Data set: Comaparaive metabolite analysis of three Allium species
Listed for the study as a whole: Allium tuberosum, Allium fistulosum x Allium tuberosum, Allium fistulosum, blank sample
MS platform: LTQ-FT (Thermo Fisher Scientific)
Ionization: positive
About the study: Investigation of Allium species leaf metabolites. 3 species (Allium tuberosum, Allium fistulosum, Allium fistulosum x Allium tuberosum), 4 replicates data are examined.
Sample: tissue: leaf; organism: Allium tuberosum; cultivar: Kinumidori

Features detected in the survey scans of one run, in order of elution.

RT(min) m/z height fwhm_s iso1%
41.50 239.212 1.5e4 27 -
41.53 390.112 9.9e4 9 -
41.53 1056.312 3.9e4 55 86
41.53 532.349 3.6e4 9 -
41.53 810.884 3.5e4 99 -
41.53 856.661 2.6e4 57 -
41.53 142.097 1.8e4 9 -
41.53 318.090 1.8e4 65 -
41.56 1408.458 9.1e4 89 33
41.56 1070.074 3.2e4 65 -
41.56 1069.823 2.6e4 55 -
41.56 305.638 1.8e4 9 -
41.56 1102.571 1.7e4 24 -
41.56 758.544 1.5e4 27 -
41.59 615.248 2.4e4 9 -
41.59 537.142 1.9e4 28 -
41.62 297.083 3.8e4 28 -
41.62 1056.626 1.7e4 24 -
41.62 558.920 1.5e4 24 -
41.65 1070.575 3.0e4 33 -
41.65 810.843 1.7e4 20 -
41.65 1120.731 1.7e4 16 -
41.65 1056.062 1.5e4 59 -
41.68 1056.562 3.9e4 85 -
41.68 269.810 2.1e4 14 -
41.71 390.112 1.0e5 10 -
41.71 224.012 3.5e4 12 -
41.71 756.110 2.2e4 79 -
41.71 856.526 1.5e4 77 -
41.71 345.282 1.5e4 10 -
41.78 376.032 4.4e4 60 -
41.78 856.060 3.1e4 10 -
41.78 378.028 3.0e4 12 -
41.78 380.026 2.0e4 20 -
41.78 1057.316 1.5e4 20 -
41.82 236.184 7.8e4 28 -
41.82 308.001 4.3e4 107 -
41.82 682.092 4.0e4 85 -
41.82 409.031 2.5e4 75 -
41.82 264.090 2.5e4 16 -
41.82 856.860 2.3e4 18 -
41.85 338.109 2.9e4 24 -
41.85 359.749 1.8e4 12 -
41.88 1408.731 1.7e4 38 -
41.88 617.421 1.6e4 29 -
41.92 810.435 4.7e4 33 -
41.92 1125.687 2.2e4 54 -
41.92 538.154 1.7e4 14 -
41.92 1140.609 1.5e4 20 -
41.95 390.112 9.6e4 16 -
41.95 359.747 1.8e4 45 -
41.95 855.857 1.7e4 35 -
42.02 293.211 5.2e4 8 -
42.05 297.083 4.5e4 33 -
42.05 224.012 4.0e4 15 -
42.05 818.916 2.1e4 45 -
42.05 311.995 1.8e4 19 -
42.05 316.089 1.6e4 31 -
42.09 378.028 2.4e4 17 -
42.12 317.090 1.0e5 195 -
42.12 316.098 7.1e4 17 13
42.12 469.354 6.2e4 57 -
42.12 253.086 2.2e4 39 -
42.12 317.095 1.9e4 23 -
42.16 539.617 2.2e4 56 -
42.16 811.439 2.0e4 121 -
42.19 315.096 7.6e4 20 -
42.19 1408.399 1.7e4 43 -
42.23 378.029 2.6e4 18 -
42.23 338.109 2.4e4 27 -
42.23 609.312 2.2e4 73 -
42.26 315.089 4.2e4 20 -
42.26 389.105 2.5e4 20 -
42.30 381.036 4.4e4 164 -
42.30 810.383 4.3e4 34 -
42.30 309.998 3.4e4 102 -
42.30 812.423 2.6e4 32 -
42.30 315.099 2.6e4 24 -
42.30 409.032 2.0e4 14 -
42.33 599.401 5.1e4 12 42
42.39 469.354 6.0e4 24 -
42.39 613.166 2.7e4 129 -
42.43 236.184 8.5e4 29 -
42.43 464.131 7.8e4 27 -
42.43 465.128 6.9e4 139 -
42.43 358.368 3.7e4 8 -
42.43 541.274 1.6e4 14 -
42.46 776.234 1.5e4 35 -
42.49 390.112 1.1e5 12 -
42.53 463.121 3.1e4 50 -
42.53 512.274 2.6e4 55 -
42.53 856.661 2.1e4 17 -
42.59 540.948 9.4e4 446 -
42.59 391.109 6.2e4 22 23
42.59 376.031 4.3e4 14 -
42.59 253.086 1.8e4 51 -
42.62 378.028 2.6e4 17 -
42.62 811.387 1.7e4 84 -
42.65 540.605 3.4e4 39 65
42.65 758.555 2.2e4 44 -
42.65 254.175 2.0e4 8 -
42.68 537.142 2.3e4 48 -
42.72 236.184 9.0e4 18 -
42.72 1132.743 4.1e4 73 71
42.72 810.875 2.4e4 23 -
42.75 810.384 3.5e4 18 -
42.80 309.998 2.9e4 19 -
42.80 483.051 1.8e4 15 -
42.83 464.131 6.9e4 6 -
42.83 249.206 3.8e4 84 -
42.83 266.233 2.9e4 56 -
42.83 540.956 1.5e4 19 -
42.88 810.400 9.4e4 540 -
42.88 378.028 3.6e4 12 -
42.88 481.157 1.9e4 31 -
42.90 758.588 1.9e4 13 -
42.90 962.797 1.9e4 12 -
42.90 541.616 1.8e4 12 -
42.92 584.437 6.2e4 10 -
42.92 224.012 2.9e4 44 -
42.92 280.248 2.1e4 110 -
42.92 593.159 2.0e4 41 -
42.95 599.411 8.5e4 16 33
42.95 584.447 2.1e4 8 -
42.97 391.109 6.2e4 17 -
42.97 810.436 4.5e4 37 -
42.97 811.375 1.5e4 45 -
42.99 236.184 8.7e4 10 -
42.99 389.106 4.1e4 10 -
43.02 315.093 6.4e4 13 -
43.02 758.556 3.3e4 22 -
43.02 1057.064 1.7e4 13 -
43.04 464.131 7.8e4 33 -
43.04 309.998 3.0e4 46 -
43.04 463.138 2.2e4 10 -
43.16 345.282 2.2e4 121 -
43.19 376.032 4.9e4 18 -
43.19 378.029 3.3e4 20 -
43.25 619.437 4.6e4 19 -
43.25 867.238 3.9e4 25 -
43.25 483.051 1.7e4 23 -
43.28 1138.679 5.1e4 42 -
43.28 1038.662 4.4e4 46 45
43.28 463.125 4.2e4 13 26
43.28 320.332 3.0e4 30 -
43.28 470.358 2.5e4 39 -
43.28 198.185 1.7e4 51 -
43.31 1242.587 2.7e4 15 -
43.31 810.881 2.2e4 27 -
43.31 862.744 2.2e4 22 -
43.31 675.192 2.1e4 45 -
43.31 297.137 1.8e4 15 -
43.31 1120.734 1.6e4 31 -
43.31 391.285 1.5e4 27 -
43.31 1134.750 1.5e4 12 -
43.34 583.407 3.9e4 14 -
43.34 223.570 1.5e4 9 -
43.37 1137.712 2.4e4 33 -
43.37 1138.047 2.2e4 48 -
43.37 1056.563 2.1e4 32 -
43.37 541.613 1.8e4 17 -
43.39 315.093 5.8e4 38 -
43.39 1244.550 4.2e4 55 37
43.39 1136.970 3.5e4 30 152
43.39 804.542 3.3e4 57 37
43.39 818.415 2.0e4 46 -
43.39 648.232 1.7e4 23 -
43.42 236.184 1.1e5 35 -
43.42 866.487 3.0e4 36 142
43.42 791.533 2.8e4 65 -
43.42 813.466 2.0e4 13 -
43.46 1138.345 1.1e5 53 -
43.46 623.279 7.1e4 71 -
43.46 381.036 4.7e4 84 -
43.46 541.283 4.0e4 113 -
43.46 1137.378 3.0e4 41 -
43.49 1241.494 7.2e4 54 95
43.49 376.031 4.1e4 24 -
43.49 1139.014 2.7e4 27 -
43.49 1241.625 2.0e4 44 -
43.52 621.230 1.7e4 60 -
43.55 779.544 3.9e4 254 -
43.55 866.737 3.5e4 30 -
43.55 378.024 1.8e4 43 -
43.55 812.422 1.6e4 31 -
43.58 1241.585 3.8e4 44 -
43.58 1242.628 1.7e4 43 -
43.61 379.039 1.1e5 429 -
43.61 1230.554 6.6e4 80 46
43.61 320.332 2.4e4 45 -
43.61 380.026 1.9e4 42 -
43.61 142.098 1.7e4 43 -
43.64 480.158 5.3e4 210 -
43.64 390.107 2.3e4 74 -
43.64 1138.305 2.1e4 40 -
43.64 792.537 1.7e4 49 -
43.67 548.336 2.7e4 9 -
43.67 1229.505 2.2e4 69 70
43.67 554.168 1.7e4 29 -
43.67 785.591 1.6e4 29 -
43.70 1229.551 8.2e4 88 -
43.70 1056.312 1.6e4 36 -
43.73 673.325 3.2e4 14 -
43.73 1243.592 1.5e4 53 -
43.76 391.109 7.4e4 57 -
43.76 389.118 3.5e4 9 -
43.76 813.467 1.6e4 9 -
43.79 308.001 3.5e4 47 -
43.79 810.886 3.1e4 14 -
43.85 609.313 1.6e4 58 -
43.88 469.355 6.8e4 85 -
43.88 810.437 4.8e4 112 -
43.88 622.286 2.7e4 9 -
43.88 253.086 1.7e4 50 -
43.94 778.540 8.2e4 327 -
43.94 465.128 6.9e4 59 27
43.97 654.436 3.5e4 11 -
44.03 391.109 6.5e4 37 -
44.03 235.178 4.9e4 23 -
44.03 389.118 4.1e4 9 -
44.03 378.029 4.0e4 32 -
44.06 376.032 3.9e4 23 -
44.06 622.264 3.4e4 17 -
44.09 810.382 3.1e4 88 -
44.09 818.416 2.0e4 37 78
44.12 391.264 2.1e4 14 -
44.12 1134.750 1.8e4 12 -
44.15 379.039 1.1e5 35 9
44.18 672.425 1.5e4 10 -
44.24 811.406 3.8e4 31 -
44.26 541.275 1.6e4 41 -
44.29 469.355 7.1e4 98 -
44.29 537.142 3.1e4 69 -
44.29 1408.126 1.6e4 12 -
44.35 378.028 3.2e4 12 -
44.35 380.027 1.8e4 25 -
44.35 297.137 1.8e4 40 -
44.38 253.086 1.7e4 19 -
44.41 391.109 6.7e4 14 -
44.41 235.183 6.6e4 7 -
44.41 540.605 2.4e4 68 -
44.47 378.028 4.0e4 9 -
44.47 485.266 2.9e4 35 51
44.47 464.124 1.7e4 43 -
44.53 480.158 5.4e4 138 -
44.53 382.030 2.8e4 62 -
44.53 537.159 1.6e4 37 -
44.56 391.109 7.6e4 17 -
44.56 810.377 3.1e4 44 -
44.56 470.358 2.3e4 103 -
44.56 1102.668 2.0e4 35 -
44.56 391.285 1.6e4 31 -
44.56 1140.622 1.5e4 68 -
44.59 601.427 3.6e4 17 63
44.59 619.437 2.4e4 11 -
44.59 311.995 1.7e4 66 -
44.62 812.421 2.3e4 52 -
44.62 818.916 1.9e4 13 -
44.62 466.131 1.7e4 22 -
44.62 269.811 1.6e4 28 -
44.62 609.313 1.6e4 53 -
44.65 540.940 2.9e4 21 -
44.65 280.249 1.9e4 89 -
44.65 1139.693 1.5e4 19 -
44.68 378.028 2.9e4 13 -
44.68 617.421 1.8e4 31 -
44.68 224.012 1.5e4 15 -
44.72 236.184 9.3e4 15 -
44.72 716.525 2.4e4 69 -
44.72 609.240 2.0e4 44 -
44.72 539.610 1.8e4 46 -
44.72 791.533 1.8e4 34 -
44.75 758.556 3.1e4 141 -
44.78 676.421 1.5e4 10 -
44.81 463.125 4.3e4 11 44
44.81 718.468 2.3e4 10 -
44.84 660.426 5.4e4 13 40
44.84 477.782 1.6e4 38 -
44.88 541.283 3.8e4 51 -
44.88 702.473 3.4e4 10 -
44.91 634.410 5.9e4 12 -
44.91 485.266 2.9e4 10 -
44.91 359.745 1.5e4 49 -
44.94 249.206 3.4e4 97 -
44.94 392.109 1.7e4 90 -
44.97 236.185 8.1e4 15 16
44.97 1268.223 1.8e4 62 87
45.00 1141.664 4.0e4 103 -
45.00 309.998 3.7e4 86 -
45.00 810.885 2.8e4 15 -
45.00 539.622 2.2e4 29 -
45.00 812.423 1.5e4 51 -
45.04 1124.649 2.3e4 68 34
45.04 758.544 1.7e4 32 -
45.07 704.213 1.9e4 27 -
45.10 477.280 2.9e4 26 -
45.10 753.538 2.3e4 49 -
45.13 811.405 2.8e4 34 -
45.16 932.635 7.8e4 77 55
45.16 810.872 2.0e4 46 -
45.16 297.137 1.6e4 34 -
45.20 376.032 7.4e4 26 -
45.20 916.611 5.5e4 86 -
45.23 953.562 1.8e4 39 -
45.23 359.752 1.8e4 23 -
45.23 628.185 1.6e4 51 -
45.26 755.560 2.3e4 71 -
45.26 1139.619 2.2e4 79 -
45.29 465.135 1.6e4 42 -
45.32 554.168 1.8e4 104 -
45.35 915.607 9.3e4 85 -
45.35 463.125 5.2e4 38 -
45.35 378.029 4.2e4 49 -
45.35 463.137 3.9e4 36 -
45.35 610.296 3.3e4 60 -
45.35 917.614 1.9e4 53 -
45.38 391.109 8.9e4 78 -
45.38 389.117 4.6e4 15 -
45.42 1125.690 3.7e4 64 34
45.42 565.406 2.5e4 13 -
45.42 810.378 1.8e4 42 -
45.42 618.420 1.5e4 9 -
45.45 583.416 1.1e5 11 52
45.45 618.431 8.7e4 11 43
45.45 601.416 4.2e4 11 63
45.45 382.030 2.9e4 13 -
45.45 1123.646 2.8e4 110 -
45.45 341.020 2.4e4 9 -
45.45 583.406 1.7e4 9 -
45.48 591.490 2.6e4 68 -
45.48 617.422 2.3e4 19 -
45.48 520.139 2.2e4 78 -
45.48 495.761 1.5e4 9 -
45.51 945.575 2.0e4 18 -
45.54 1495.683 1.5e4 17 -
45.54 625.277 1.5e4 17 -
45.63 965.056 9.8e4 80 -
45.63 249.206 3.7e4 58 -
45.63 540.605 2.4e4 33 -
45.63 852.810 2.3e4 80 -
45.63 466.128 2.2e4 104 -
45.63 497.260 1.9e4 16 -
45.66 480.283 1.5e4 18 -
45.66 1315.631 1.5e4 31 -
45.69 378.029 4.9e4 13 -
45.69 463.125 4.8e4 15 31
45.69 308.001 4.1e4 107 -
45.69 954.572 2.2e4 53 -
45.72 389.117 4.6e4 11 -
45.72 954.647 2.3e4 42 -
45.72 391.285 1.6e4 42 -
45.72 517.772 1.5e4 26 -
45.75 381.036 5.2e4 99 -
45.75 496.760 4.8e4 58 -
45.75 776.512 3.8e4 27 -
45.75 954.594 3.4e4 97 -
45.75 616.495 2.6e4 25 -
45.75 1432.851 2.5e4 18 -
45.75 719.452 1.9e4 27 -
45.75 937.489 1.7e4 69 -
45.78 976.553 2.1e4 11 -
45.78 938.534 1.8e4 27 -
45.78 964.581 1.5e4 24 -
45.81 1007.648 4.7e4 91 -
45.81 959.577 4.2e4 110 63
45.81 495.760 2.6e4 36 34
45.81 1119.695 1.8e4 67 -
45.84 496.258 5.6e4 68 -
45.84 776.574 2.5e4 62 48
45.87 937.549 6.2e4 29 59
45.87 775.467 2.7e4 69 -
45.87 853.479 2.4e4 53 -
45.87 777.530 2.4e4 71 -
45.87 843.459 2.4e4 53 -
45.87 949.582 1.7e4 56 -
45.90 775.509 9.5e4 82 -
45.90 465.128 8.8e4 123 -
45.90 1133.750 7.4e4 91 46
45.90 309.998 4.4e4 48 -
45.90 382.030 3.9e4 47 -
45.90 964.056 3.6e4 67 -
45.90 853.145 3.4e4 51 -
45.90 335.259 2.5e4 49 -
45.90 489.276 2.5e4 15 -
45.90 643.212 1.7e4 35 -
45.93 964.554 9.2e4 82 75
45.93 966.058 5.2e4 78 -
45.93 956.627 4.8e4 106 37
45.93 937.639 3.2e4 71 -
45.93 1120.738 3.2e4 56 -
45.93 583.417 2.7e4 18 -
45.93 551.427 2.5e4 64 -
45.93 782.573 2.4e4 56 66
45.93 1433.355 2.3e4 47 -
45.93 464.125 2.0e4 20 -
45.93 790.251 1.9e4 22 -
45.93 488.265 1.8e4 25 -
45.96 465.123 1.7e4 60 -
45.96 759.560 1.6e4 56 -
45.99 957.571 4.9e4 78 -
